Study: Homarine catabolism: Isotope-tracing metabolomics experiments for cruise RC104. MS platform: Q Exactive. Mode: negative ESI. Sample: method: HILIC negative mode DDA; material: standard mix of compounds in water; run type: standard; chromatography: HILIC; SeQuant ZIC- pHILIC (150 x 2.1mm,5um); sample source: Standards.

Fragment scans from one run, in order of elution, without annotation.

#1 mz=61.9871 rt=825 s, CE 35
[(61.995 29) (61.987 100)]

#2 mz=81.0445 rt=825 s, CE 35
[(81.045 100) (78.958 3) (65.013 20) (64.018 6)]

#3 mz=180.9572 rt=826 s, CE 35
[(180.958 4) (158.975 12) (140.970 5) (140.965 43) (74.993 100)]

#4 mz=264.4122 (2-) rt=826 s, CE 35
[(308.933 33) (290.922 74) (259.927 26) (251.922 37) (251.423 72) (250.921 41) (238.948 31) (238.932 67) (238.433 89) (237.932 69) (229.427 30) (225.941 74) (225.443 100) (224.943 78) (216.936 40) (216.438 41) (216.165 66) (215.937 53)]

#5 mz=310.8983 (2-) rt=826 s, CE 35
[(297.912 20) (293.924 26) (293.074 57) (284.918 77) (272.431 27) (271.929 72) (262.925 26) (262.912 21) (258.940 40) (251.064 45) (250.434 47) (249.934 100) (245.949 34) (237.444 28) (236.944 63) (196.058 21) (183.012 21) (172.010 21)]

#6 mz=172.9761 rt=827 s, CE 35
[(172.976 87) (154.958 5) (154.947 14) (132.983 100) (132.056 3) (131.081 2) (90.970 12) (74.993 50)]

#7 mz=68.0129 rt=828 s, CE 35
[(68.013 100) (65.997 3) (65.646 1) (60.218 1) (52.525 1) (52.056 1) (50.002 37)]

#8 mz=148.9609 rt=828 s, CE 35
[(148.961 100) (75.993 1) (74.993 54)]

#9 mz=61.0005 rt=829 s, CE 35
[(60.992 100)]

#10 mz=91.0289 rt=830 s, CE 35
[(91.029 100) (75.961 6) (74.990 77) (64.018 6) (59.966 8) (50.002 19)]

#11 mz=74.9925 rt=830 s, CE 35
[(74.993 100)]

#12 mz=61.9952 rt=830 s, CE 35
[(61.995 29) (61.987 100) (60.992 1)]

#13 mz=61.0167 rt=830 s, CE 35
[(60.992 100)]

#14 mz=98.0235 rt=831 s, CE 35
[(98.024 100) (88.237 3) (85.761 2) (82.147 2) (80.986 2) (70.029 5) (65.514 2) (58.511 3)]

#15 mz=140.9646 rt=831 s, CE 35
[(140.965 2) (75.993 3) (74.993 100) (63.961 5)]

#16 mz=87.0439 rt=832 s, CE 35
[(87.044 100) (71.434 3) (66.533 3) (65.689 3) (60.403 3) (51.158 3) (50.362 3) (50.343 3)]

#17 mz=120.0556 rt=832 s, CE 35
[(120.056 100) (79.029 3) (65.013 3) (61.987 6)]

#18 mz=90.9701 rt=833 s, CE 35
[(90.970 100) (82.025 1) (74.990 12) (69.095 1) (59.966 1) (50.002 3)]

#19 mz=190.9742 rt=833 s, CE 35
[(190.974 100) (164.939 4) (150.958 1) (132.983 2) (90.970 1) (74.993 1)]

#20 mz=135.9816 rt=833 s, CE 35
[(135.982 100) (133.984 6) (109.040 5) (106.040 5) (96.032 7) (85.038 4) (75.993 6) (67.943 4) (67.029 4) (65.013 4) (63.924 4) (63.058 3)]

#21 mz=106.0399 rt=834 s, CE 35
[(106.040 100) (102.922 1) (79.029 1) (65.013 14) (64.018 12) (59.995 2)]

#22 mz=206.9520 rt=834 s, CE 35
[(206.952 100) (188.941 1) (132.983 7) (126.904 1) (74.993 1)]

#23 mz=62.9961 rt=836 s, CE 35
[(62.996 100)]

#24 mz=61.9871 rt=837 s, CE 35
[(61.995 31) (61.987 100) (60.992 1)]

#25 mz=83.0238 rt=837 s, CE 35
[(83.024 100) (68.001 1) (65.013 1) (63.045 1) (52.902 1)]

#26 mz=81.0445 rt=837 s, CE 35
[(81.045 100) (78.958 2) (65.013 16) (64.018 4) (63.011 1) (50.963 1)]

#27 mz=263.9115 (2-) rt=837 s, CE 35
[(263.912 26) (259.928 34) (259.429 18) (251.423 30) (250.923 93) (250.910 25) (250.412 24) (238.433 49) (237.933 93) (237.920 16) (228.928 26) (225.443 38) (224.943 100) (216.827 52) (216.438 29) (215.937 77) (211.953 19) (202.947 31)]

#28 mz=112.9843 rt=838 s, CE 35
[(112.984 4) (68.995 100)]

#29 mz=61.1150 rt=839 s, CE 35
[(60.992 100)]

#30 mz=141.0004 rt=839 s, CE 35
[(141.001 4) (75.993 2) (74.993 100) (63.961 4)]

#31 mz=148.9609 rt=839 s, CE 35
[(148.961 100) (75.993 2) (74.993 60)]

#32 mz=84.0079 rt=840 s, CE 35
[(57.033 100)]

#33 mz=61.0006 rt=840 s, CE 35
[(60.992 100)]

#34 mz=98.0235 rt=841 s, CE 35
[(98.024 100) (88.021 2) (70.029 3) (66.075 3)]

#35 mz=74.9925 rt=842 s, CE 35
[(74.993 100)]

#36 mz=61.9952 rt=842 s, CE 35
[(61.995 31) (61.987 100) (60.992 1)]

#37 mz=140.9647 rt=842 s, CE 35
[(74.993 100) (63.961 3)]

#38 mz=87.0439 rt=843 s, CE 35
[(87.044 100) (81.600 4) (71.413 4) (65.888 4) (65.772 4) (58.191 3) (54.321 3) (50.741 3)]

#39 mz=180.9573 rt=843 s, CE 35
[(180.957 5) (160.144 3) (158.975 10) (140.965 44) (129.077 3) (124.122 3) (114.007 3) (76.912 3) (76.892 3) (74.993 100)]

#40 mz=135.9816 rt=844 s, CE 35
[(135.982 100) (133.984 5) (120.968 4) (118.040 8) (109.040 4) (108.055 4) (106.040 6) (96.032 8) (76.990 4) (75.994 5) (75.106 3) (71.942 4) (67.029 5) (65.013 4) (63.961 4)]

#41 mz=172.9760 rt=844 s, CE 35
[(172.976 83) (154.959 5) (154.947 17) (146.072 3) (146.035 3) (133.984 2) (132.983 100) (132.056 8) (119.024 3) (91.029 3) (90.970 11) (74.993 51) (65.013 3)]

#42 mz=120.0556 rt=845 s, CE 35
[(120.056 100) (116.846 2) (109.138 3) (98.062 3) (93.918 3) (89.990 2) (78.016 3) (65.919 3) (65.013 4) (61.987 3)]

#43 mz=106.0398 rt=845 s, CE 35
[(106.040 100) (102.922 1) (79.029 1) (65.013 12) (64.018 10) (59.995 1)]

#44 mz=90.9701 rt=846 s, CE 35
[(90.970 100) (74.990 12) (59.966 1) (59.012 1) (50.002 3)]

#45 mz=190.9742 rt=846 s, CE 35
[(190.974 100) (164.939 4) (150.959 1) (132.983 1) (90.970 2) (74.993 1)]

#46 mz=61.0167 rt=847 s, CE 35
[(60.992 100)]

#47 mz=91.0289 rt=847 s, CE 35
[(91.029 77) (83.929 5) (74.990 100) (69.008 5) (50.002 16)]

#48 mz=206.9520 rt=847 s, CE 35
[(206.952 100) (132.983 7) (126.904 1) (74.993 1)]

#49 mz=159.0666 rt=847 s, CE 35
[(159.067 47) (135.982 18) (132.983 18) (132.056 28) (119.048 12) (118.040 17) (115.075 7) (106.040 59) (93.053 14) (91.029 6) (90.970 6) (90.008 6) (89.013 9) (78.918 54) (76.990 24) (74.993 100) (65.013 33) (61.987 6)]

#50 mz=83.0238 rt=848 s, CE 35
[(83.024 100) (68.912 1) (68.893 1) (66.074 1) (65.013 1) (58.968 1) (55.018 1) (50.026 1)]

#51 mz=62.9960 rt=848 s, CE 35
[(62.996 100)]

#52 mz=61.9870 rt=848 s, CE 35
[(61.995 31) (61.987 100) (60.992 1)]

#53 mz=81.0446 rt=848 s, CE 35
[(81.045 100) (78.958 2) (65.013 19) (64.018 5)]

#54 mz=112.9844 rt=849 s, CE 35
[(112.984 4) (68.995 100)]

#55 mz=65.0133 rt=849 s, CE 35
[(65.013 100) (64.969 1) (64.005 2)]

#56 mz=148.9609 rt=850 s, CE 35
[(148.961 100) (75.993 2) (74.993 61)]

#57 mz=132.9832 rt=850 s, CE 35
[(132.983 100) (115.003 1) (106.040 1) (93.000 2) (74.993 9) (65.013 1)]

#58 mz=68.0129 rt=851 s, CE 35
[(68.013 100) (65.997 3) (65.847 1) (59.103 1) (50.002 38)]

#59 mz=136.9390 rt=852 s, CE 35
[(136.939 100) (134.981 1) (109.040 1) (97.088 1) (93.045 1) (93.033 3) (78.958 1) (76.990 1) (76.907 1) (72.975 1) (65.997 1) (64.090 1) (53.980 1)]

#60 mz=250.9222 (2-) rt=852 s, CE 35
[(276.943 77) (268.952 21) (250.922 39) (238.433 22) (237.944 16) (237.932 52) (237.919 28) (237.904 24) (232.952 32) (228.927 41) (225.443 47) (224.953 18) (224.942 100) (216.437 25) (215.937 70) (210.908 25) (202.947 33) (74.992 22)]

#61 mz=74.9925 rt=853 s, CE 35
[(74.993 100)]

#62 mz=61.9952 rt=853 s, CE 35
[(61.995 30) (61.987 100)]

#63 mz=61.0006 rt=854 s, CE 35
[(60.992 100)]

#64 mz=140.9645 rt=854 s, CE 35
[(140.965 2) (74.993 100) (63.961 5)]

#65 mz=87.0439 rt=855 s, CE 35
[(87.044 100) (77.987 4) (71.169 3) (70.554 3) (65.836 4) (60.787 4)]

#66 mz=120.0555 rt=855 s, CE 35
[(120.056 100) (115.847 2) (80.918 2) (79.029 3) (72.007 2) (69.921 2) (69.044 2) (65.997 2) (65.013 3) (61.987 3)]

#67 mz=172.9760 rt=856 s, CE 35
[(172.976 86) (154.959 6) (154.947 12) (146.035 3) (133.984 4) (132.983 100) (132.056 7) (90.970 14) (74.993 50) (65.013 3)]

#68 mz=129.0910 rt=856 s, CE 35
[(129.091 100) (109.144 18) (107.868 15)]

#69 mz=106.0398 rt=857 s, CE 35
[(106.040 100) (103.919 1) (102.922 1) (79.029 1) (65.013 14) (64.018 10) (59.995 1)]

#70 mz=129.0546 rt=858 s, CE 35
[(129.055 87) (107.096 73) (78.090 74) (77.885 72) (65.013 100)]

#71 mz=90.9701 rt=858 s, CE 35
[(90.970 100) (74.990 11) (66.007 1) (59.966 1) (50.002 3)]

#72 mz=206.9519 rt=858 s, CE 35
[(206.952 100) (132.983 7) (126.904 1) (74.993 1)]

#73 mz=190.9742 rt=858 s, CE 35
[(190.974 100) (172.964 1) (164.939 4) (150.958 1) (132.983 2) (90.970 2)]

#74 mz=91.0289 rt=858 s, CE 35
[(91.029 100) (74.990 91) (59.966 6) (50.920 5) (50.002 23)]
